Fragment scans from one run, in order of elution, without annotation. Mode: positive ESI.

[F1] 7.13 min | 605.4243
peak_mz <- c(605.4251, 184.0727, 487.2845, 463.3098, 104.1088, 341.3076, 477.2264, 342.3088)
ab <- c(1.000, 0.197, 0.013, 0.012, 0.011, 0.010, 0.009, 0.009)

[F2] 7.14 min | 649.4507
peak_mz <- c(184.0724, 649.4520, 185.0767, 341.3072, 511.3622, 647.1970, 646.3977, 463.3039)
ab <- c(1.000, 0.582, 0.079, 0.074, 0.070, 0.049, 0.047, 0.042)

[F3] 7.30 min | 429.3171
peak_mz <- c(429.3191, 184.0729, 228.9744)
ab <- c(1.000, 0.105, 0.055)

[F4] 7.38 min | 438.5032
peak_mz <- c(438.5030, 132.1013, 184.0751, 367.1922, 183.0415, 313.2727, 398.2405, 127.0193, 140.0681)
ab <- c(1.000, 0.060, 0.037, 0.033, 0.026, 0.026, 0.023, 0.021, 0.019)

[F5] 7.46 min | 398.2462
peak_mz <- c(398.2462, 184.0719, 396.2356, 339.2249, 125.0013, 337.2080, 256.0016)
ab <- c(1.000, 0.120, 0.068, 0.038, 0.028, 0.027, 0.025)

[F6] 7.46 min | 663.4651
peak_mz <- c(663.4669, 184.0724, 477.3570, 185.0779, 341.3082, 481.3519)
ab <- c(1.000, 0.181, 0.017, 0.009, 0.009, 0.008)

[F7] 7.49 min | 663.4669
peak_mz <- c(663.4667, 184.0723, 477.3552, 341.3051, 481.3559, 185.0755, 137.0587)
ab <- c(1.000, 0.281, 0.071, 0.027, 0.019, 0.019, 0.017)

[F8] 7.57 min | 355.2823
peak_mz <- c(355.2813, 184.0721, 264.2680, 124.9991, 265.2739, 82.0678, 335.1887)
ab <- c(1.000, 0.214, 0.104, 0.046, 0.034, 0.026, 0.020)

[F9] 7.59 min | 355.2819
peak_mz <- c(355.2819, 184.0721, 265.2696, 124.9997, 264.2664, 185.0747, 86.0973, 335.1906, 317.1820)
ab <- c(1.000, 0.357, 0.171, 0.132, 0.101, 0.076, 0.052, 0.041, 0.037)

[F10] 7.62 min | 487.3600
peak_mz <- c(487.3622, 371.2673, 184.0727, 362.2599, 380.2693, 371.7668, 264.2657, 380.7722, 240.0300, 265.2704, 362.7661, 109.1028)
ab <- c(1.000, 0.118, 0.075, 0.053, 0.048, 0.035, 0.026, 0.021, 0.019, 0.019, 0.018, 0.016)

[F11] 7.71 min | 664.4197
peak_mz <- c(184.0727, 481.3889, 185.0757, 482.3920, 341.3104)
ab <- c(1.000, 0.204, 0.062, 0.050, 0.049)

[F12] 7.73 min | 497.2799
peak_mz <- c(497.2775, 494.5634, 441.2165, 184.0714, 495.5740, 90.9768, 442.2260)
ab <- c(1.000, 0.235, 0.219, 0.146, 0.091, 0.050, 0.040)

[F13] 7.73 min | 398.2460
peak_mz <- c(398.2463, 184.0739, 337.2045, 119.0869)
ab <- c(1.000, 0.380, 0.228, 0.125)

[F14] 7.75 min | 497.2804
peak_mz <- c(497.2788, 441.2137, 184.0739, 494.5678, 371.2667, 495.5699, 442.2240, 371.7690, 264.2648, 380.2844, 362.2543, 104.1066, 385.1512)
ab <- c(1.000, 0.245, 0.229, 0.201, 0.134, 0.133, 0.090, 0.089, 0.086, 0.061, 0.058, 0.050, 0.041)

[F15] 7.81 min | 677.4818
peak_mz <- c(677.4833, 184.0730, 491.3737)
ab <- c(1.000, 0.324, 0.014)

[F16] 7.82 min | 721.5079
peak_mz <- c(184.0728, 361.2734, 542.4924, 666.4831, 721.5078, 667.4887, 146.9811, 364.2628, 279.2677, 362.2766, 543.4913, 203.1775, 577.5209, 583.5116, 185.0760, 266.2805)
ab <- c(1.000, 0.549, 0.450, 0.420, 0.310, 0.107, 0.103, 0.091, 0.087, 0.074, 0.066, 0.064, 0.052, 0.052, 0.043, 0.043)

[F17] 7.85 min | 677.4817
peak_mz <- c(677.4830, 184.0721, 491.3747, 185.0753)
ab <- c(1.000, 0.731, 0.086, 0.055)

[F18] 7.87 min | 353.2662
peak_mz <- c(184.0736, 264.2686, 265.2710, 86.0989, 125.0007, 185.0768)
ab <- c(1.000, 0.759, 0.125, 0.104, 0.076, 0.075)

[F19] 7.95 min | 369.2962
peak_mz <- c(369.2971, 311.2924, 312.2963, 216.9792, 198.9675, 264.2730, 362.2658)
ab <- c(1.000, 0.101, 0.045, 0.043, 0.043, 0.026, 0.026)

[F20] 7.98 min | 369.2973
peak_mz <- c(369.2971, 311.2931, 312.3024, 367.1885, 311.1630)
ab <- c(1.000, 0.339, 0.100, 0.055, 0.051)

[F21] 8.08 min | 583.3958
peak_mz <- c(583.3947, 184.0717, 558.0162)
ab <- c(1.000, 0.069, 0.045)

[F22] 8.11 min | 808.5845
peak_mz <- c(184.0730, 146.9816, 808.5845, 749.5089, 625.5162, 806.5645, 805.5553, 185.0754, 627.5329, 623.5027)
ab <- c(1.000, 0.147, 0.121, 0.070, 0.059, 0.050, 0.047, 0.046, 0.045, 0.044)

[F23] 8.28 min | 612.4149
peak_mz <- c(612.4140, 184.0722, 389.2474)
ab <- c(1.000, 0.027, 0.022)

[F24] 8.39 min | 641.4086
peak_mz <- c(641.4087, 283.2628, 311.2930, 255.2316, 639.3912, 284.2657, 312.2989, 256.2350)
ab <- c(1.000, 0.902, 0.290, 0.289, 0.217, 0.170, 0.058, 0.055)

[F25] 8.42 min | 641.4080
peak_mz <- c(641.4095, 283.2625, 311.2936, 255.2311, 639.3939, 284.2665, 312.2962, 256.2348)
ab <- c(1.000, 0.970, 0.333, 0.320, 0.213, 0.207, 0.086, 0.082)

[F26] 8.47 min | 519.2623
peak_mz <- c(519.2604, 184.0710, 517.3939, 371.2604)
ab <- c(1.000, 0.051, 0.043, 0.030)

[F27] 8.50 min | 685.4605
peak_mz <- c(685.4643, 184.0723, 683.4459, 317.2094, 391.2440, 389.2301, 506.3554)
ab <- c(1.000, 0.152, 0.041, 0.039, 0.029, 0.022, 0.020)

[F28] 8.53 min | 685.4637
peak_mz <- c(685.4626, 184.0735, 683.4288, 333.2067, 391.2430, 373.2365, 545.3339)
ab <- c(1.000, 0.138, 0.066, 0.036, 0.027, 0.026, 0.024)

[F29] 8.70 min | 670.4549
peak_mz <- c(670.4548, 184.0728, 283.2600, 311.2892, 667.4134, 117.0912, 668.6190, 667.6085, 311.2588, 312.2960, 668.4553)
ab <- c(1.000, 0.058, 0.047, 0.042, 0.029, 0.020, 0.017, 0.015, 0.015, 0.014, 0.014)

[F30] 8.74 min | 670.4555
peak_mz <- c(670.4552, 283.2660, 184.0712, 311.2940, 309.2777, 667.4267, 389.2448, 668.6239, 284.2608, 447.2867, 186.1226, 375.2441, 175.1301, 157.1029, 117.0899)
ab <- c(1.000, 0.043, 0.043, 0.026, 0.025, 0.020, 0.017, 0.016, 0.014, 0.014, 0.013, 0.012, 0.011, 0.010, 0.010)

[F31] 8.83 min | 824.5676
peak_mz <- c(184.0720, 645.4829, 769.4765, 146.9807, 824.5690, 765.4948, 646.4858, 770.4745, 185.0753, 86.0976, 623.5005, 639.4905, 763.4835, 641.5098)
ab <- c(1.000, 0.200, 0.172, 0.113, 0.087, 0.072, 0.061, 0.059, 0.054, 0.053, 0.050, 0.049, 0.046, 0.044)

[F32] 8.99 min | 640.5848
peak_mz <- c(283.2609, 311.2912, 640.5845, 255.2290, 284.2649, 312.2953, 256.2337)
ab <- c(1.000, 0.356, 0.349, 0.293, 0.159, 0.082, 0.066)

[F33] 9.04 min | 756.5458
peak_mz <- c(184.0716, 146.9806, 754.5331, 756.5474, 695.4598, 571.4681, 697.4734, 549.4840, 573.4810, 551.4989, 696.4602, 572.4707, 86.0975, 698.4754, 550.4866, 574.4885, 164.9915, 185.0749)
ab <- c(1.000, 0.779, 0.421, 0.302, 0.286, 0.263, 0.202, 0.174, 0.141, 0.125, 0.114, 0.102, 0.085, 0.076, 0.076, 0.066, 0.056, 0.053)

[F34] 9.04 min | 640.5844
peak_mz <- c(283.2609, 640.5846, 255.2299, 311.2909, 284.2662, 312.2963, 256.2333)
ab <- c(1.000, 0.380, 0.374, 0.338, 0.213, 0.095, 0.075)

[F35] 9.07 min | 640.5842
peak_mz <- c(283.2609, 311.2919, 255.2297, 640.5860, 284.2648, 312.2942, 256.2306)
ab <- c(1.000, 0.336, 0.325, 0.287, 0.212, 0.068, 0.057)

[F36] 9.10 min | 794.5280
peak_mz <- c(184.0711, 611.4617, 651.5316, 735.4531, 794.5253, 652.5338, 612.4637, 146.9805, 736.4553, 613.4745, 737.4665, 185.0743, 86.0981)
ab <- c(1.000, 0.295, 0.279, 0.249, 0.152, 0.141, 0.119, 0.111, 0.105, 0.100, 0.095, 0.072, 0.048)

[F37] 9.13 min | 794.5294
peak_mz <- c(184.0713, 651.5311, 611.4607, 735.4520, 146.9806, 652.5339, 794.5259, 612.4670, 737.4694, 613.4758, 736.4590, 185.0740)
ab <- c(1.000, 0.298, 0.286, 0.173, 0.149, 0.145, 0.137, 0.111, 0.097, 0.096, 0.085, 0.068)

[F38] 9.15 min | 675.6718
peak_mz <- c(338.3388, 339.3424, 321.3129, 303.3018, 184.0715, 322.3166, 135.1152, 128.1066, 156.1367)
ab <- c(1.000, 0.254, 0.235, 0.122, 0.105, 0.070, 0.052, 0.050, 0.041)

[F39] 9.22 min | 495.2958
peak_mz <- c(495.2963, 184.0719, 492.5518, 90.9775, 493.3148, 306.1389)
ab <- c(1.000, 0.013, 0.009, 0.007, 0.007, 0.006)

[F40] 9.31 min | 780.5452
peak_mz <- c(184.0711, 146.9801, 780.5447, 721.4723, 597.4805, 575.4982, 722.4756, 598.4839, 723.4836, 599.4937, 185.0740, 86.0971, 576.5019)
ab <- c(1.000, 0.388, 0.372, 0.249, 0.235, 0.118, 0.115, 0.087, 0.069, 0.060, 0.050, 0.049, 0.044)

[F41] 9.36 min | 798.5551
peak_mz <- c(184.0711, 146.9801, 621.4807, 798.5532, 780.5479, 745.4699, 185.0736, 86.0975)
ab <- c(1.000, 0.136, 0.117, 0.070, 0.059, 0.059, 0.055, 0.043)

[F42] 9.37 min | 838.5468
peak_mz <- c(184.0707, 838.5521, 779.4739, 655.4855, 146.9801, 780.4803, 656.4874, 836.5986, 651.5294, 835.5969, 781.4883, 653.5473, 775.5156, 834.5877)
ab <- c(1.000, 0.183, 0.180, 0.142, 0.093, 0.089, 0.082, 0.067, 0.059, 0.051, 0.047, 0.045, 0.043, 0.042)

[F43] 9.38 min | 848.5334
peak_mz <- c(780.5454, 781.5466, 146.9803, 184.0711, 721.4713, 782.5521, 597.4785, 722.4725, 663.4903, 787.4826, 846.5531, 575.4936, 598.4833, 665.5063, 789.4974, 723.4850, 783.5519, 86.0963)
ab <- c(1.000, 0.508, 0.408, 0.349, 0.338, 0.263, 0.255, 0.157, 0.154, 0.153, 0.119, 0.101, 0.091, 0.089, 0.080, 0.078, 0.076, 0.069)

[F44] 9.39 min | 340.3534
peak_mz <- c(340.3533, 88.0764, 338.3389)
ab <- c(1.000, 0.108, 0.066)

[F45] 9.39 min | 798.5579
peak_mz <- c(184.0708, 146.9796, 621.4795, 798.5526, 745.4708, 796.5295, 185.0737, 780.5414, 737.4576, 655.5583, 162.9535, 385.2681, 86.0974, 613.4758)
ab <- c(1.000, 0.202, 0.141, 0.077, 0.075, 0.070, 0.068, 0.067, 0.060, 0.055, 0.044, 0.044, 0.042, 0.040)

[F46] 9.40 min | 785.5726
peak_mz <- c(184.0709, 782.5565, 146.9801, 723.4827, 783.5627, 599.4907, 185.0736, 577.5104, 724.4888, 598.4833)
ab <- c(1.000, 0.245, 0.208, 0.107, 0.107, 0.098, 0.062, 0.052, 0.041, 0.041)

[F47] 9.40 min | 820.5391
peak_mz <- c(184.0704, 637.4738, 146.9801, 761.4704, 820.5359, 754.5270, 185.0751, 639.4916, 759.5202, 818.5781, 638.4756, 762.4702, 817.5678, 763.4768, 86.0961)
ab <- c(1.000, 0.159, 0.130, 0.115, 0.114, 0.097, 0.080, 0.071, 0.068, 0.059, 0.055, 0.054, 0.053, 0.052, 0.042)

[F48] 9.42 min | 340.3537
peak_mz <- c(340.3531, 88.0754, 338.3343)
ab <- c(1.000, 0.135, 0.040)

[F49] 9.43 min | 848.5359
peak_mz <- c(780.5451, 781.5449, 184.0709, 721.4682, 597.4814, 146.9796, 782.5579, 846.5565, 722.4717, 663.4896, 575.4988, 787.4764, 598.4871, 789.4885, 665.5048, 783.5612, 576.5057, 723.4874)
ab <- c(1.000, 0.462, 0.367, 0.361, 0.253, 0.253, 0.215, 0.143, 0.143, 0.129, 0.108, 0.107, 0.097, 0.091, 0.091, 0.074, 0.050, 0.048)

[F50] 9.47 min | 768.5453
peak_mz <- c(184.0708, 627.5281, 628.5312, 146.9800, 341.3011, 709.5077, 629.5378, 710.5079, 597.4766, 766.5688, 185.0745, 754.5306, 721.4755)
ab <- c(1.000, 0.507, 0.246, 0.190, 0.153, 0.083, 0.062, 0.057, 0.051, 0.051, 0.048, 0.044, 0.041)

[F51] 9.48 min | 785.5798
peak_mz <- c(184.0709, 146.9802, 782.5558, 723.4833, 599.4918, 783.5604, 185.0734, 577.5106)
ab <- c(1.000, 0.201, 0.199, 0.105, 0.094, 0.082, 0.059, 0.051)

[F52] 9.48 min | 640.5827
peak_mz <- c(283.2595, 640.5817, 255.2293, 311.2902, 284.2625, 312.2946, 256.2315)
ab <- c(1.000, 0.348, 0.300, 0.222, 0.221, 0.076, 0.046)

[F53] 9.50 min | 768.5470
peak_mz <- c(184.0709, 627.5286, 628.5318, 341.3008, 146.9794, 709.5051, 629.5341, 766.5685, 185.0727, 330.2750, 342.3014, 203.1762, 597.4771, 721.4736)
ab <- c(1.000, 0.878, 0.440, 0.271, 0.180, 0.109, 0.085, 0.068, 0.067, 0.062, 0.055, 0.049, 0.046, 0.043)

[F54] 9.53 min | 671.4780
peak_mz <- c(671.4780, 669.1058, 669.4386, 668.7661, 335.2159, 311.2897, 184.0711, 283.2582, 668.6187, 531.3654)
ab <- c(1.000, 0.257, 0.209, 0.136, 0.134, 0.120, 0.112, 0.108, 0.069, 0.053)

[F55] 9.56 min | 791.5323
peak_mz <- c(184.0706, 649.5089, 164.0064, 146.9803, 747.4825, 729.4760, 788.5478, 605.5441, 185.0735, 627.5266, 650.5112, 791.5325, 120.9644, 730.4748, 780.5435, 789.5490, 651.5238, 788.5984)
ab <- c(1.000, 0.217, 0.200, 0.148, 0.123, 0.111, 0.092, 0.078, 0.077, 0.076, 0.076, 0.075, 0.064, 0.060, 0.058, 0.058, 0.054, 0.053)

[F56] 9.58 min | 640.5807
peak_mz <- c(283.2591, 640.5795, 255.2280, 311.2904, 284.2633, 256.2297, 312.2923)
ab <- c(1.000, 0.436, 0.432, 0.309, 0.256, 0.084, 0.084)

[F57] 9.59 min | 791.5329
peak_mz <- c(184.0704, 146.9800, 649.5107, 164.0063, 747.4869, 729.4752, 788.5468, 605.5429, 730.4791, 627.5290, 120.9640, 789.5494, 650.5126, 791.5314, 185.0733, 780.5427, 788.5995, 788.0377)
ab <- c(1.000, 0.229, 0.205, 0.152, 0.134, 0.126, 0.126, 0.088, 0.088, 0.085, 0.073, 0.071, 0.069, 0.067, 0.063, 0.062, 0.060, 0.057)

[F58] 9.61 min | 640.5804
peak_mz <- c(283.2586, 311.2899, 255.2270, 640.5802, 284.2618, 312.2917, 256.2328)
ab <- c(1.000, 0.456, 0.390, 0.326, 0.264, 0.058, 0.048)

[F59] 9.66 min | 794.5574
peak_mz <- c(184.0703, 146.9797, 613.4746, 650.5107, 780.5392, 164.0055, 737.4633, 653.5411, 791.5275, 721.4679, 606.5462, 748.4884, 747.4860, 623.4960, 120.9643, 738.4622, 781.5462, 649.5101)
ab <- c(1.000, 0.273, 0.144, 0.134, 0.131, 0.129, 0.128, 0.111, 0.102, 0.093, 0.087, 0.085, 0.083, 0.077, 0.074, 0.069, 0.067, 0.064)

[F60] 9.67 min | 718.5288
peak_mz <- c(184.0704, 577.5124, 578.5168, 579.5181, 185.0739, 265.2492, 715.4979, 239.2338)
ab <- c(1.000, 0.804, 0.409, 0.086, 0.069, 0.053, 0.049, 0.043)

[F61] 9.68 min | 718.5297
peak_mz <- c(184.0709, 577.5127, 578.5158, 185.0744, 265.2497, 579.5179, 239.2330, 95.0843, 339.2857)
ab <- c(1.000, 0.884, 0.355, 0.073, 0.071, 0.070, 0.058, 0.057, 0.047)

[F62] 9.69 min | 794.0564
peak_mz <- c(184.0703, 146.9799, 780.5412, 649.5091, 164.0051, 747.4811, 613.4713, 737.4655, 790.5256, 791.5253, 650.5121, 653.5417, 721.4702, 748.4865, 605.5402, 606.5437, 86.0969, 120.9643)
ab <- c(1.000, 0.311, 0.183, 0.182, 0.171, 0.163, 0.154, 0.152, 0.137, 0.132, 0.129, 0.114, 0.111, 0.101, 0.095, 0.088, 0.085, 0.081)

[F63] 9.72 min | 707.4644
peak_mz <- c(184.0704, 707.4629, 528.4689, 652.4582, 86.0987, 185.0767)
ab <- c(1.000, 0.383, 0.065, 0.060, 0.050, 0.047)

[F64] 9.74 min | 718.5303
peak_mz <- c(577.5137, 184.0705, 578.5147, 265.2494, 579.5174, 716.7935, 264.2626, 313.2690, 239.2356)
ab <- c(1.000, 0.521, 0.374, 0.091, 0.082, 0.068, 0.043, 0.041, 0.041)

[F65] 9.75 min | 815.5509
peak_mz <- c(184.0705, 815.5537, 755.4899, 146.9797, 185.0733, 812.5085, 629.5422, 756.4954, 813.5198, 761.4656, 812.6011, 207.9928, 124.9983, 631.4954, 628.5319)
ab <- c(1.000, 0.729, 0.154, 0.137, 0.108, 0.098, 0.080, 0.066, 0.060, 0.058, 0.046, 0.045, 0.041, 0.041, 0.041)

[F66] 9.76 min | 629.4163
peak_mz <- c(629.4159, 283.2558, 626.5696, 284.2625, 627.5691)
ab <- c(1.000, 0.103, 0.081, 0.073, 0.051)

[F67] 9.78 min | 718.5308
peak_mz <- c(577.5137, 184.0702, 578.5173, 716.7917, 239.2348, 579.5188, 265.2487, 715.5018, 308.2889, 95.0858, 339.2835)
ab <- c(1.000, 0.485, 0.468, 0.102, 0.095, 0.083, 0.067, 0.053, 0.053, 0.045, 0.044)

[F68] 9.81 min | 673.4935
peak_mz <- c(673.4943, 335.2143, 671.4779, 339.2834, 391.2387, 336.2219, 670.4716, 392.2422, 671.4373)
ab <- c(1.000, 0.093, 0.059, 0.032, 0.032, 0.024, 0.021, 0.017, 0.017)

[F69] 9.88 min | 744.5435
peak_mz <- c(603.5298, 184.0702, 741.4832, 604.5322, 741.8239, 742.1552, 146.9793, 742.5454, 683.4894, 265.2479, 605.5400, 164.0061, 684.4902, 578.5209, 120.9641, 600.4949, 537.5099, 339.2870)
ab <- c(1.000, 0.796, 0.442, 0.408, 0.346, 0.249, 0.226, 0.226, 0.163, 0.144, 0.119, 0.114, 0.096, 0.087, 0.083, 0.080, 0.079, 0.066)

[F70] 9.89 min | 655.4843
peak_mz <- c(655.4832, 297.2744, 283.2608, 311.2905, 269.2445, 653.4249, 284.2650, 375.2438, 270.2482, 653.6716, 653.7490, 312.2922, 319.2215)
ab <- c(1.000, 0.426, 0.378, 0.299, 0.203, 0.162, 0.121, 0.081, 0.076, 0.074, 0.070, 0.055, 0.055)

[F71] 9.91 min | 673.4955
peak_mz <- c(673.4949, 671.4807, 391.2413, 335.2161, 333.1970, 184.0715, 648.7634)
ab <- c(1.000, 0.720, 0.059, 0.058, 0.055, 0.054, 0.038)

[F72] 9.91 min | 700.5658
peak_mz <- c(264.2645, 265.2685, 520.5049, 282.2747, 184.0703, 252.2646, 697.4994, 682.5543, 502.4939, 490.4963, 521.5095, 503.5000, 698.4818)
ab <- c(1.000, 0.190, 0.181, 0.149, 0.119, 0.093, 0.074, 0.067, 0.063, 0.051, 0.045, 0.044, 0.041)

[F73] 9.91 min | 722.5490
peak_mz <- c(722.5469, 184.0706, 578.5165, 577.5184, 579.5272)
ab <- c(1.000, 0.931, 0.353, 0.066, 0.058)

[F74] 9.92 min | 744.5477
peak_mz <- c(603.5297, 184.0711, 741.8209, 604.5336, 741.4899, 146.9796, 605.5405, 742.1588, 683.4885, 742.5045, 742.5667, 265.2499, 684.4712, 164.0063, 537.5142, 339.2827, 682.4692, 600.5023)
ab <- c(1.000, 0.843, 0.519, 0.495, 0.413, 0.279, 0.245, 0.238, 0.169, 0.163, 0.156, 0.149, 0.120, 0.105, 0.100, 0.090, 0.084, 0.071)

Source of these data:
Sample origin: Mus musculus
Mass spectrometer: impact
Preparation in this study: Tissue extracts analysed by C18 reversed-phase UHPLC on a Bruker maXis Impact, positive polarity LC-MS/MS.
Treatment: Candida colonization
Material: uterus
Method: C18 RP-UHPLC positive maXis Impact
Tags: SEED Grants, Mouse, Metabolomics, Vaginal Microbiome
